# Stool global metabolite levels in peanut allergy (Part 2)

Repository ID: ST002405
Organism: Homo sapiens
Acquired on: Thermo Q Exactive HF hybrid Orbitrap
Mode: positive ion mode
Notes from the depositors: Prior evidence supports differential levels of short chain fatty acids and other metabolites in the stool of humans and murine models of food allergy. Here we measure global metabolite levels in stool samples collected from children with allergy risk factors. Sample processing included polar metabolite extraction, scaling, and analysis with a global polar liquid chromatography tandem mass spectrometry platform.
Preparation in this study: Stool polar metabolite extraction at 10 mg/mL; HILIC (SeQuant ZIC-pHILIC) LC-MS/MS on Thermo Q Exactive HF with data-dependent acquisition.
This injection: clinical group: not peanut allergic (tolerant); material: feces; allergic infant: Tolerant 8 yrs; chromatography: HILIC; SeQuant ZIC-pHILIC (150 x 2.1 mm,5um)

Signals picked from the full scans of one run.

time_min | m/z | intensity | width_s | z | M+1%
12.42 | 163.133 | 2.3e5 | 171 | - | -
12.42 | 97.992 | 1.7e5 | 10 | - | -
12.42 | 161.129 | 1.3e5 | 26 | - | -
12.42 | 252.145 | 1.1e5 | 14 | - | -
12.45 | 156.139 | 2.2e5 | 23 | - | -
12.45 | 247.158 | 2.0e5 | 13 | - | -
12.45 | 275.161 | 1.8e5 | 16 | - | -
12.45 | 214.092 | 1.6e5 | 44 | - | -
12.45 | 305.180 | 1.5e5 | 19 | - | -
12.45 | 288.031 | 1.1e5 | 15 | - | -
12.45 | 203.176 | 1.1e5 | 16 | - | -
12.45 | 247.128 | 1.1e5 | 16 | - | -
12.47 | 139.018 | 6.5e5 | 18 | - | -
12.47 | 160.097 | 2.2e5 | 25 | - | -
12.47 | 205.082 | 2.0e5 | 15 | - | -
12.47 | 201.160 | 1.4e5 | 13 | - | -
12.47 | 337.160 | 1.4e5 | 16 | - | -
12.49 | 163.051 | 4.4e5 | 18 | 1 | 11
12.49 | 96.045 | 2.9e5 | 26 | - | -
12.49 | 178.108 | 2.5e5 | 8 | - | -
12.49 | 171.149 | 2.5e5 | 127 | - | -
12.49 | 232.167 | 1.9e5 | 15 | - | -
12.49 | 180.045 | 1.6e5 | 25 | - | -
12.49 | 325.111 | 1.3e5 | 41 | - | -
12.49 | 288.028 | 1.2e5 | 15 | - | -
12.51 | 163.080 | 5.5e5 | 22 | 1 | 10
12.51 | 361.152 | 4.9e5 | 35 | 1 | 20
12.51 | 294.128 | 4.0e5 | 25 | 1 | 14
12.51 | 169.097 | 2.2e5 | 139 | - | -
12.51 | 140.035 | 2.2e5 | 23 | - | -
12.51 | 212.176 | 2.1e5 | 30 | - | -
12.51 | 182.103 | 1.7e5 | 35 | - | -
12.51 | 284.170 | 1.6e5 | 13 | - | -
12.51 | 280.101 | 1.4e5 | 17 | - | -
12.51 | 191.067 | 1.4e5 | 20 | - | -
12.51 | 241.117 | 1.2e5 | 23 | - | -
12.51 | 148.097 | 1.1e5 | 19 | - | -
12.53 | 144.066 | 6.1e5 | 21 | - | -
12.53 | 272.171 | 5.3e5 | 26 | 1 | 9
12.53 | 317.144 | 2.1e5 | 16 | 1 | 16
